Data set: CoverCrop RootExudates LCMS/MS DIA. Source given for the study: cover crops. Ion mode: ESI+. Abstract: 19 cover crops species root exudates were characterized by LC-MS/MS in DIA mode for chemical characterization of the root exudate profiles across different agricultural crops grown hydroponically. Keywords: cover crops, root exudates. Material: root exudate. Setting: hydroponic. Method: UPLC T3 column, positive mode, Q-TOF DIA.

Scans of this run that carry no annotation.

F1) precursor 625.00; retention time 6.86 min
mass = [149.024, 201.047, 203.180, 207.066, 240.233, 265.108, 274.275, 279.094, 305.092, 405.352, 406.355, 423.362, 424.365, 425.369, 445.276, 453.116, 491.318, 509.362, 511.158, 512.161, 527.373, 528.377, 534.240, 534.742, 581.384, 582.387, 599.394, 600.397]
i = [93, 44, 37, 119, 39, 109, 134, 40, 52, 167, 51, 999, 307, 40, 38, 55, 55, 47, 387, 94, 154, 48, 86, 44, 282, 109, 140, 49]

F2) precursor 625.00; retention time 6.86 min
mass = [149.023, 201.046, 207.065, 240.233, 256.264, 265.107, 274.274, 275.278, 279.094, 297.039, 305.092, 405.352, 406.354, 423.362, 424.365, 445.277, 453.115, 491.318, 511.157, 512.160, 527.373, 528.376, 534.241, 534.741, 581.383, 582.387, 599.394, 600.397]
i = [195, 48, 203, 49, 53, 167, 469, 82, 47, 51, 57, 169, 49, 999, 297, 57, 164, 66, 538, 132, 155, 49, 103, 54, 295, 104, 137, 46]

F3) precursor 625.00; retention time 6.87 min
mass = [88.076, 106.086, 149.024, 189.055, 201.046, 207.065, 256.264, 265.107, 274.275, 275.278, 297.040, 305.094, 355.082, 405.352, 413.123, 423.362, 424.365, 445.277, 453.116, 454.119, 491.319, 511.158, 512.161, 527.373, 534.240, 581.383, 582.387, 599.393]
i = [50, 47, 431, 112, 52, 373, 124, 262, 999, 174, 166, 61, 131, 137, 92, 828, 247, 72, 476, 101, 67, 733, 174, 124, 95, 236, 85, 114]

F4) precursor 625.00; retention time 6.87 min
mass = [88.076, 106.087, 121.029, 149.024, 150.027, 189.055, 207.066, 208.069, 256.264, 265.107, 274.275, 275.278, 297.040, 327.141, 355.081, 405.352, 413.123, 423.362, 424.366, 445.277, 453.115, 454.119, 491.318, 511.158, 512.161, 527.373, 581.383, 599.392]
i = [50, 49, 74, 566, 44, 160, 425, 48, 130, 268, 999, 175, 271, 46, 220, 62, 143, 369, 105, 64, 735, 162, 47, 575, 141, 51, 105, 48]

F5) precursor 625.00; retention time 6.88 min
mass = [121.029, 149.023, 150.026, 189.055, 207.065, 208.069, 229.047, 256.263, 265.107, 274.274, 275.277, 297.039, 298.043, 327.142, 355.081, 356.085, 413.123, 423.361, 445.276, 453.115, 453.331, 454.119, 455.351, 469.081, 475.097, 511.157, 512.161, 581.381]
i = [92, 679, 53, 208, 473, 52, 56, 96, 252, 787, 139, 362, 57, 61, 290, 54, 180, 149, 49, 999, 41, 223, 41, 59, 56, 435, 101, 41]

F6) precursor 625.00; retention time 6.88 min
mass = [121.029, 149.024, 150.027, 189.055, 207.065, 208.069, 229.048, 256.264, 265.108, 274.274, 275.278, 297.040, 298.043, 327.141, 355.081, 356.085, 413.123, 414.127, 423.362, 445.277, 453.116, 453.332, 454.119, 455.120, 469.082, 475.098, 511.157, 512.161]
i = [91, 632, 46, 188, 405, 46, 52, 53, 180, 452, 78, 338, 54, 73, 290, 54, 189, 38, 49, 35, 999, 44, 235, 37, 54, 74, 236, 56]

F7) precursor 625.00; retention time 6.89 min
mass = [121.029, 149.023, 150.027, 189.055, 207.065, 208.069, 229.047, 230.249, 265.107, 274.274, 275.278, 297.039, 298.043, 327.141, 353.230, 355.081, 356.085, 413.123, 414.126, 453.115, 453.331, 454.119, 455.120, 469.081, 475.097, 511.158, 512.161]
i = [92, 625, 51, 182, 393, 42, 51, 60, 152, 249, 41, 343, 51, 92, 33, 283, 55, 185, 40, 999, 45, 222, 37, 54, 88, 131, 32]

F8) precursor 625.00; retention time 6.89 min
mass = [121.029, 149.023, 150.027, 189.055, 207.065, 208.069, 229.048, 230.248, 265.107, 274.274, 297.039, 298.043, 327.142, 329.137, 353.230, 355.081, 356.084, 413.123, 414.126, 453.115, 453.331, 454.118, 455.120, 469.081, 475.097, 511.158, 535.344]
i = [93, 639, 51, 178, 398, 46, 50, 103, 142, 135, 346, 52, 127, 39, 44, 289, 53, 184, 41, 999, 45, 225, 40, 58, 101, 100, 38]

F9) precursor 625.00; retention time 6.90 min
mass = [121.028, 149.023, 150.027, 189.055, 207.065, 208.069, 229.047, 230.248, 265.107, 274.275, 297.039, 298.043, 327.141, 329.137, 353.230, 355.081, 356.085, 413.123, 414.127, 445.277, 453.115, 453.332, 454.119, 455.120, 469.081, 475.097, 511.158, 535.345]
i = [90, 648, 51, 167, 412, 44, 45, 151, 138, 83, 328, 50, 223, 62, 62, 274, 49, 185, 38, 30, 999, 45, 225, 37, 64, 111, 118, 53]

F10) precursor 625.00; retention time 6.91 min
mass = [121.029, 149.024, 150.027, 189.055, 207.065, 208.068, 229.048, 230.248, 236.144, 265.107, 274.275, 297.039, 298.043, 327.142, 328.145, 329.138, 349.124, 353.229, 355.081, 356.085, 413.123, 453.115, 454.119, 469.081, 475.098, 511.158, 512.161, 535.345]
i = [92, 669, 50, 176, 440, 50, 55, 186, 45, 167, 61, 319, 50, 499, 71, 91, 46, 88, 275, 49, 190, 999, 216, 68, 144, 235, 50, 90]

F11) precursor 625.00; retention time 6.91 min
mass = [84.960, 121.028, 149.024, 189.054, 207.065, 230.248, 236.143, 240.232, 265.107, 271.079, 279.094, 297.039, 327.141, 328.145, 329.138, 349.124, 353.230, 355.081, 413.123, 444.233, 453.115, 454.119, 469.080, 475.097, 511.157, 512.161, 535.344, 579.369]
i = [51, 83, 587, 159, 433, 136, 48, 81, 177, 50, 48, 252, 999, 146, 90, 98, 92, 218, 150, 88, 751, 171, 53, 119, 337, 76, 123, 49]

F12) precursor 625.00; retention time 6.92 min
mass = [84.960, 121.028, 149.024, 189.054, 201.047, 207.066, 230.248, 240.233, 265.108, 271.079, 279.094, 297.040, 327.142, 327.325, 328.145, 329.142, 349.124, 353.229, 355.081, 413.124, 444.233, 453.116, 454.119, 475.097, 511.157, 512.161, 535.345, 579.369]
i = [34, 50, 347, 98, 30, 257, 42, 52, 109, 49, 30, 139, 999, 30, 150, 50, 115, 45, 118, 75, 56, 456, 95, 75, 214, 48, 79, 31]

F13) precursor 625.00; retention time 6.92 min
mass = [121.028, 149.023, 189.054, 207.066, 240.233, 265.108, 271.080, 297.040, 327.142, 327.325, 328.145, 329.143, 349.123, 355.081, 413.123, 444.232, 453.115, 454.119, 475.097, 511.157, 512.161, 535.345]
i = [52, 322, 90, 210, 38, 90, 50, 138, 999, 31, 149, 39, 112, 112, 67, 35, 429, 93, 78, 136, 31, 65]

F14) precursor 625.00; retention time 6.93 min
mass = [121.029, 149.023, 189.054, 207.065, 265.107, 271.079, 297.039, 327.142, 327.325, 328.145, 329.143, 349.124, 355.081, 413.123, 453.115, 453.334, 454.119, 475.098, 511.157, 535.344]
i = [61, 365, 97, 221, 87, 45, 158, 999, 32, 151, 38, 120, 130, 80, 526, 40, 111, 98, 82, 66]

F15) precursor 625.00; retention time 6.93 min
mass = [121.029, 149.024, 150.027, 189.054, 207.065, 229.048, 265.107, 271.079, 297.040, 327.142, 327.325, 328.145, 329.142, 349.123, 355.082, 413.123, 427.211, 453.116, 453.334, 454.119, 469.082, 475.097, 511.158, 535.345]
i = [68, 414, 30, 106, 244, 35, 86, 44, 175, 999, 31, 147, 44, 109, 158, 94, 34, 611, 58, 140, 31, 100, 47, 74]

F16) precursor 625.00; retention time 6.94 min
mass = [84.960, 121.029, 149.023, 150.028, 189.054, 201.047, 207.065, 229.047, 265.107, 271.079, 279.094, 280.206, 297.039, 327.141, 328.145, 329.139, 339.157, 349.124, 355.081, 413.123, 427.209, 453.115, 453.334, 454.118, 469.082, 475.098, 535.343, 579.370]
i = [39, 88, 522, 42, 129, 36, 309, 50, 106, 45, 39, 36, 224, 999, 136, 74, 55, 110, 194, 119, 47, 803, 88, 171, 37, 118, 102, 39]

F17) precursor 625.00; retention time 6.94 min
mass = [84.960, 121.029, 149.023, 189.055, 201.048, 207.065, 229.048, 265.107, 279.095, 280.206, 284.238, 297.040, 301.073, 327.142, 328.145, 329.138, 339.157, 349.124, 355.082, 413.124, 427.211, 453.115, 453.335, 454.119, 469.083, 475.097, 535.345, 579.371]
i = [70, 102, 628, 143, 59, 363, 61, 120, 71, 57, 53, 270, 93, 869, 123, 118, 80, 87, 227, 150, 67, 999, 116, 210, 56, 127, 151, 59]

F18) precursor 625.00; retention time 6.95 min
mass = [84.960, 121.029, 149.024, 189.055, 201.047, 207.065, 242.248, 265.108, 279.093, 280.207, 284.237, 290.270, 297.040, 301.072, 327.142, 328.145, 329.137, 339.156, 355.081, 413.124, 427.209, 453.116, 453.335, 454.119, 469.250, 475.098, 535.344, 579.371]
i = [81, 112, 684, 154, 86, 382, 93, 129, 74, 78, 63, 81, 285, 276, 486, 63, 129, 76, 240, 161, 64, 999, 101, 222, 79, 120, 176, 82]

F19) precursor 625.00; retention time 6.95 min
mass = [84.960, 121.029, 149.023, 189.055, 201.047, 207.066, 242.249, 265.108, 268.207, 279.094, 280.206, 284.238, 290.269, 297.039, 301.071, 302.075, 327.142, 329.137, 355.081, 359.240, 413.123, 453.115, 453.335, 454.119, 469.248, 475.098, 535.344, 579.368]
i = [91, 113, 686, 146, 91, 395, 122, 128, 61, 99, 79, 76, 106, 276, 539, 83, 194, 89, 239, 64, 165, 999, 66, 209, 90, 121, 152, 97]

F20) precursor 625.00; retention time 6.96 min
mass = [84.960, 100.112, 121.029, 149.023, 189.055, 201.047, 207.066, 225.197, 242.248, 265.108, 279.094, 280.207, 284.238, 290.269, 297.040, 301.071, 302.075, 327.143, 329.137, 355.082, 413.123, 423.361, 453.115, 454.119, 469.249, 475.098, 535.343, 579.369]
i = [104, 64, 117, 681, 133, 101, 399, 130, 111, 120, 108, 82, 77, 103, 260, 814, 126, 77, 72, 222, 147, 68, 999, 203, 105, 108, 138, 113]

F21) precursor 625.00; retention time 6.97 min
mass = [84.960, 100.112, 121.028, 143.117, 149.023, 189.055, 201.047, 207.065, 225.197, 242.248, 265.107, 279.093, 280.206, 284.237, 297.039, 301.071, 302.075, 355.081, 413.123, 423.363, 425.160, 453.115, 454.118, 466.245, 469.249, 475.097, 535.343, 579.369]
i = [104, 198, 90, 139, 602, 122, 115, 356, 395, 86, 120, 107, 89, 90, 221, 999, 160, 200, 140, 101, 91, 899, 178, 142, 116, 94, 129, 123]

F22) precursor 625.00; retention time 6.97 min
mass = [83.086, 84.081, 84.960, 100.113, 143.118, 149.023, 201.048, 207.066, 225.197, 226.200, 265.108, 268.207, 279.094, 284.238, 297.040, 301.072, 302.075, 313.071, 355.082, 413.124, 423.362, 425.160, 453.116, 454.119, 466.246, 466.749, 469.249, 579.370]
i = [140, 187, 135, 414, 311, 468, 117, 280, 949, 141, 110, 111, 121, 104, 161, 999, 143, 106, 160, 120, 115, 101, 658, 130, 279, 116, 125, 142]

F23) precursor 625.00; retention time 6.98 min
mass = [83.086, 84.081, 84.960, 100.112, 133.086, 143.118, 149.024, 201.047, 207.066, 225.197, 226.199, 247.178, 268.206, 279.093, 280.205, 284.237, 301.072, 302.075, 313.071, 423.363, 425.159, 453.115, 466.245, 466.747, 469.250, 563.169, 577.320, 579.368]
i = [139, 214, 81, 447, 61, 328, 190, 93, 124, 999, 150, 89, 82, 104, 66, 74, 471, 64, 89, 65, 63, 211, 277, 109, 87, 80, 68, 104]

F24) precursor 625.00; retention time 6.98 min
mass = [83.086, 84.081, 84.960, 100.112, 133.087, 143.118, 149.023, 201.047, 207.065, 225.196, 226.199, 247.178, 266.248, 268.207, 279.093, 280.206, 284.239, 301.071, 313.072, 329.279, 339.157, 453.116, 466.245, 466.747, 469.248, 563.168, 577.319, 579.370]
i = [139, 206, 66, 455, 53, 323, 81, 66, 61, 999, 148, 92, 44, 74, 62, 61, 61, 220, 74, 47, 50, 77, 215, 91, 65, 109, 52, 82]

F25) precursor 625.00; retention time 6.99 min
mass = [83.086, 84.081, 84.960, 100.112, 133.087, 143.118, 149.023, 201.046, 207.065, 225.196, 226.200, 247.179, 268.205, 279.094, 280.206, 284.237, 301.072, 313.071, 339.156, 466.245, 466.747, 469.147, 469.250, 491.264, 563.167, 574.310, 577.318, 579.369]
i = [148, 161, 72, 458, 45, 328, 47, 60, 48, 999, 148, 99, 65, 74, 58, 55, 128, 58, 56, 164, 71, 45, 63, 68, 126, 42, 47, 98]

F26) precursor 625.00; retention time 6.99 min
mass = [83.086, 84.081, 84.960, 100.112, 133.088, 143.118, 149.024, 201.047, 207.066, 225.197, 226.200, 247.179, 268.206, 279.094, 280.207, 284.238, 301.072, 339.157, 349.198, 466.246, 466.747, 469.148, 469.251, 491.266, 497.144, 563.167, 574.313, 579.370]
i = [134, 124, 79, 450, 59, 319, 53, 84, 60, 999, 146, 93, 74, 83, 73, 66, 76, 53, 52, 135, 55, 55, 65, 83, 68, 138, 63, 135]

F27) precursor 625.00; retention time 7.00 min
mass = [83.086, 84.082, 84.960, 91.054, 100.112, 143.118, 149.023, 201.047, 207.066, 225.197, 226.199, 247.177, 265.109, 266.192, 268.207, 279.094, 280.207, 284.237, 301.072, 349.198, 373.199, 466.245, 469.251, 491.264, 497.142, 563.168, 574.315, 579.369]
i = [148, 87, 130, 74, 440, 308, 79, 129, 94, 999, 136, 88, 76, 75, 101, 135, 104, 116, 66, 96, 67, 98, 94, 165, 147, 127, 100, 230]

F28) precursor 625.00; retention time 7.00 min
mass = [83.086, 84.960, 91.055, 100.112, 143.118, 149.024, 198.221, 201.047, 207.066, 219.175, 225.196, 226.199, 265.107, 266.190, 268.206, 279.094, 280.208, 284.237, 333.252, 349.198, 423.362, 469.252, 491.263, 497.141, 563.167, 574.312, 579.370, 599.330]
i = [148, 241, 158, 486, 326, 154, 173, 261, 190, 189, 999, 134, 129, 133, 160, 248, 176, 224, 126, 204, 124, 127, 251, 261, 131, 158, 429, 128]

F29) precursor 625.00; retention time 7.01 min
mass = [84.960, 91.054, 100.112, 119.086, 133.087, 143.118, 149.023, 198.223, 201.047, 203.143, 207.066, 219.174, 225.196, 258.243, 265.108, 266.191, 268.206, 279.093, 280.207, 284.237, 349.199, 413.123, 423.363, 425.174, 491.264, 497.143, 574.310, 579.370]
i = [510, 278, 478, 277, 302, 274, 323, 543, 410, 441, 430, 890, 925, 312, 325, 277, 313, 402, 377, 396, 477, 323, 338, 330, 546, 480, 306, 999]

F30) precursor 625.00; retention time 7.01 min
mass = [84.960, 91.055, 119.086, 133.089, 149.024, 198.222, 201.046, 203.143, 207.066, 219.175, 225.196, 258.243, 265.107, 266.192, 268.207, 279.094, 280.208, 284.237, 335.222, 349.198, 413.124, 423.363, 491.264, 497.143, 574.314, 579.371, 580.374, 599.331]
i = [294, 180, 191, 197, 207, 280, 244, 463, 238, 999, 225, 198, 200, 174, 167, 289, 267, 235, 161, 274, 171, 265, 332, 226, 216, 652, 179, 162]

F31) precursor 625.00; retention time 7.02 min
mass = [84.960, 91.055, 119.086, 121.102, 133.102, 149.024, 198.222, 201.046, 203.143, 207.066, 219.175, 220.178, 265.109, 268.207, 279.093, 280.207, 282.223, 284.238, 333.290, 349.199, 423.362, 488.257, 491.265, 574.314, 579.371, 580.376, 596.329, 599.328]
i = [228, 157, 166, 130, 162, 136, 168, 208, 451, 210, 999, 148, 142, 130, 250, 207, 147, 213, 169, 205, 332, 149, 269, 143, 566, 152, 145, 138]

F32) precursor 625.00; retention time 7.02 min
mass = [84.960, 91.054, 116.071, 119.086, 121.102, 133.101, 149.024, 201.047, 203.143, 207.066, 219.175, 252.176, 270.241, 279.094, 280.206, 284.237, 330.265, 333.290, 349.197, 423.362, 425.251, 488.258, 488.759, 491.264, 579.371, 580.377, 596.327, 599.330]
i = [262, 175, 278, 145, 149, 158, 149, 248, 472, 180, 999, 197, 402, 249, 247, 197, 172, 215, 204, 518, 155, 371, 163, 315, 597, 153, 177, 156]

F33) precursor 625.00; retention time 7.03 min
mass = [84.959, 91.055, 116.071, 201.046, 203.143, 207.066, 219.174, 252.175, 270.242, 271.246, 279.094, 280.205, 284.237, 330.264, 333.290, 349.197, 353.229, 423.361, 424.365, 425.250, 429.190, 488.258, 488.761, 491.263, 579.370, 580.374, 581.380, 596.325]
i = [173, 141, 714, 176, 210, 125, 482, 149, 999, 148, 180, 141, 143, 475, 122, 110, 110, 434, 119, 112, 183, 498, 236, 223, 475, 110, 106, 121]

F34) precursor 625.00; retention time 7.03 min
mass = [84.960, 91.055, 116.071, 117.072, 133.086, 149.024, 201.047, 207.066, 219.175, 252.175, 270.243, 271.246, 272.243, 279.093, 280.206, 284.238, 330.264, 331.268, 353.230, 423.363, 429.189, 488.259, 488.760, 489.261, 491.263, 579.372, 580.375, 596.326]
i = [91, 61, 691, 49, 50, 48, 77, 58, 118, 54, 999, 163, 58, 78, 66, 60, 481, 94, 56, 168, 114, 307, 137, 52, 90, 210, 54, 52]

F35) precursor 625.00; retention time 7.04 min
mass = [74.061, 84.960, 91.054, 116.071, 117.073, 133.087, 149.024, 201.047, 207.066, 219.175, 270.243, 271.246, 272.243, 279.094, 280.207, 284.238, 330.264, 331.267, 353.230, 423.362, 429.188, 461.215, 488.258, 488.761, 491.261, 579.370, 580.374, 596.326]
i = [33, 52, 34, 705, 46, 40, 34, 42, 42, 36, 999, 169, 33, 47, 42, 41, 489, 93, 45, 72, 97, 35, 181, 82, 61, 123, 35, 36]

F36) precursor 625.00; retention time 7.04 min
mass = [74.061, 84.960, 91.055, 116.071, 117.073, 201.048, 207.066, 270.243, 271.246, 272.243, 279.095, 280.207, 284.238, 289.264, 330.264, 331.268, 353.231, 389.317, 413.124, 423.362, 427.266, 429.189, 471.239, 488.258, 488.761, 491.261, 579.370, 596.326]
i = [31, 45, 32, 655, 46, 39, 44, 999, 160, 36, 38, 33, 33, 45, 468, 88, 38, 37, 31, 48, 39, 112, 35, 115, 54, 53, 94, 35]

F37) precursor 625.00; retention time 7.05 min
mass = [84.960, 91.055, 105.070, 116.071, 117.073, 125.107, 201.047, 207.066, 235.113, 270.243, 271.246, 279.094, 280.206, 284.237, 289.264, 330.264, 331.267, 353.229, 359.146, 389.317, 427.267, 429.188, 471.235, 488.258, 491.262, 513.277, 579.370, 596.328]
i = [56, 41, 42, 674, 42, 51, 53, 47, 50, 999, 160, 57, 48, 40, 75, 509, 86, 40, 53, 53, 108, 175, 45, 87, 55, 42, 108, 41]

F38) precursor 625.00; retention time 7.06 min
mass = [84.960, 116.071, 125.107, 161.060, 201.047, 207.065, 235.114, 240.233, 270.243, 271.246, 279.094, 280.207, 284.237, 289.264, 330.264, 331.268, 359.147, 421.346, 427.267, 429.189, 430.193, 439.358, 471.235, 488.257, 490.232, 490.734, 491.258, 579.370]
i = [78, 642, 72, 61, 83, 68, 94, 84, 999, 160, 84, 63, 61, 108, 494, 99, 84, 96, 232, 290, 70, 94, 72, 63, 160, 79, 90, 120]

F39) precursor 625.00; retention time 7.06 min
mass = [84.960, 105.070, 116.071, 201.047, 207.066, 235.113, 240.232, 270.243, 271.246, 279.093, 284.238, 289.264, 330.264, 359.147, 395.168, 421.347, 425.251, 427.266, 429.188, 430.193, 439.357, 457.367, 471.235, 490.232, 490.734, 491.237, 513.277, 579.370]
i = [146, 129, 625, 144, 140, 133, 491, 999, 160, 161, 115, 153, 517, 122, 121, 338, 202, 401, 531, 123, 246, 136, 131, 538, 280, 121, 117, 185]

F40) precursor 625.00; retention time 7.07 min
mass = [84.960, 91.054, 105.070, 109.101, 116.071, 119.086, 133.101, 201.047, 240.233, 241.236, 248.144, 270.243, 279.094, 330.264, 395.168, 421.346, 422.350, 423.361, 425.252, 427.267, 429.189, 439.357, 457.368, 471.235, 490.232, 490.734, 491.240, 579.370]
i = [88, 89, 102, 89, 230, 106, 87, 84, 999, 155, 94, 355, 102, 178, 112, 350, 99, 95, 207, 234, 361, 253, 159, 107, 541, 265, 122, 108]

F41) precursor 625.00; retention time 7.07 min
mass = [84.960, 95.086, 105.070, 109.102, 116.071, 119.086, 133.100, 200.238, 201.047, 240.233, 241.236, 270.243, 279.094, 395.168, 421.347, 422.349, 423.361, 425.252, 427.267, 429.190, 439.357, 457.367, 471.237, 490.232, 490.733, 491.237, 513.279, 579.370]
i = [44, 51, 47, 56, 49, 45, 57, 40, 46, 999, 164, 70, 40, 54, 186, 55, 53, 110, 71, 129, 141, 72, 57, 247, 133, 50, 44, 43]

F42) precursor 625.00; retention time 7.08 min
mass = [95.086, 109.102, 183.175, 240.232, 241.236, 365.277, 395.167, 421.346, 422.350, 423.360, 425.250, 429.189, 439.357, 440.361, 457.367, 490.231, 490.733, 491.239, 597.376]
i = [40, 36, 31, 999, 166, 43, 39, 139, 39, 33, 57, 51, 131, 42, 38, 144, 69, 31, 39]

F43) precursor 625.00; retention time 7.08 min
mass = [95.086, 109.102, 183.175, 240.233, 241.236, 365.278, 421.346, 422.350, 425.252, 439.357, 440.361, 490.232, 490.734, 510.271, 597.378, 598.382, 615.390]
i = [33, 33, 34, 999, 168, 52, 161, 52, 32, 225, 66, 95, 49, 45, 77, 31, 50]

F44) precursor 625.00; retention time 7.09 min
mass = [95.086, 109.101, 183.175, 240.233, 241.236, 365.277, 421.346, 422.349, 439.357, 440.360, 490.232, 490.734, 510.272, 510.774, 597.378, 598.382, 615.388, 616.392]
i = [36, 34, 34, 999, 168, 49, 265, 84, 448, 133, 98, 49, 71, 35, 168, 63, 101, 35]

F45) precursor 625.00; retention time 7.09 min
mass = [91.055, 95.086, 109.101, 183.175, 240.233, 241.236, 309.123, 333.203, 365.278, 403.336, 421.347, 422.349, 423.357, 439.357, 440.361, 441.364, 457.367, 490.232, 490.733, 510.272, 510.773, 579.367, 597.378, 598.382, 603.425, 615.389, 616.392, 623.398]
i = [41, 41, 38, 37, 999, 165, 34, 37, 44, 50, 469, 144, 37, 809, 243, 40, 39, 119, 60, 98, 46, 47, 310, 112, 42, 186, 72, 31]

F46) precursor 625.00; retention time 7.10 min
mass = [91.054, 95.086, 109.101, 240.233, 241.236, 309.123, 333.204, 403.336, 421.346, 422.350, 423.358, 439.357, 440.361, 440.984, 441.365, 457.368, 481.087, 490.232, 490.734, 510.272, 510.773, 579.368, 597.378, 598.382, 599.386, 603.426, 615.389, 616.393]
i = [68, 36, 38, 719, 113, 46, 89, 54, 558, 174, 42, 999, 310, 46, 52, 43, 38, 126, 63, 86, 39, 61, 382, 144, 35, 54, 227, 82]

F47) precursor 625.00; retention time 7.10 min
mass = [91.054, 109.101, 133.098, 240.233, 241.236, 309.124, 333.204, 403.336, 421.346, 422.349, 423.356, 439.357, 440.360, 440.983, 441.366, 457.367, 481.086, 490.232, 490.734, 510.271, 579.366, 597.378, 598.381, 599.386, 603.426, 615.389, 616.392, 623.396]
i = [113, 36, 38, 424, 68, 57, 170, 59, 568, 175, 45, 999, 305, 73, 56, 41, 40, 130, 65, 65, 51, 396, 143, 34, 57, 228, 84, 50]

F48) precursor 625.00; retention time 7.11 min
mass = [91.054, 119.086, 133.100, 165.071, 240.233, 309.127, 333.204, 334.207, 403.335, 421.346, 422.350, 423.358, 425.249, 439.357, 440.360, 440.983, 441.366, 481.086, 490.232, 490.733, 510.272, 579.366, 597.378, 598.381, 603.425, 615.388, 616.392, 623.396]
i = [206, 42, 45, 47, 251, 85, 316, 53, 55, 566, 181, 53, 52, 999, 305, 112, 56, 44, 145, 66, 57, 58, 384, 132, 49, 226, 74, 76]

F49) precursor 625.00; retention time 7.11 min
mass = [84.960, 91.054, 105.070, 119.086, 165.070, 201.047, 240.232, 279.094, 309.128, 333.204, 334.208, 335.184, 421.346, 422.349, 423.359, 425.250, 429.188, 439.357, 440.360, 440.983, 441.367, 490.232, 490.733, 597.378, 598.382, 615.389, 616.392, 623.397]
i = [77, 377, 74, 68, 67, 72, 164, 63, 117, 592, 113, 75, 559, 185, 75, 117, 107, 999, 306, 161, 67, 174, 80, 378, 139, 232, 85, 149]

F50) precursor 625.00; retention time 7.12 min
mass = [84.960, 91.054, 105.071, 165.070, 201.047, 240.233, 279.094, 280.206, 309.129, 333.204, 334.208, 335.185, 421.346, 422.350, 423.360, 425.252, 429.189, 439.357, 440.360, 440.984, 455.352, 483.346, 490.233, 535.290, 597.377, 598.381, 615.389, 623.397]
i = [142, 672, 120, 113, 165, 116, 136, 110, 190, 999, 179, 234, 549, 170, 124, 256, 286, 915, 274, 232, 145, 139, 189, 116, 361, 124, 215, 278]

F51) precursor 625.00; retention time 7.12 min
mass = [84.960, 91.054, 105.070, 137.060, 201.047, 265.107, 279.093, 309.131, 333.203, 334.207, 335.185, 339.156, 373.199, 421.346, 423.361, 425.251, 429.188, 437.341, 439.356, 440.360, 440.982, 455.351, 483.347, 490.232, 535.289, 597.375, 615.386, 623.396]
i = [205, 827, 162, 155, 217, 168, 200, 198, 999, 179, 444, 168, 170, 373, 159, 344, 462, 159, 653, 161, 182, 355, 178, 158, 180, 281, 152, 422]
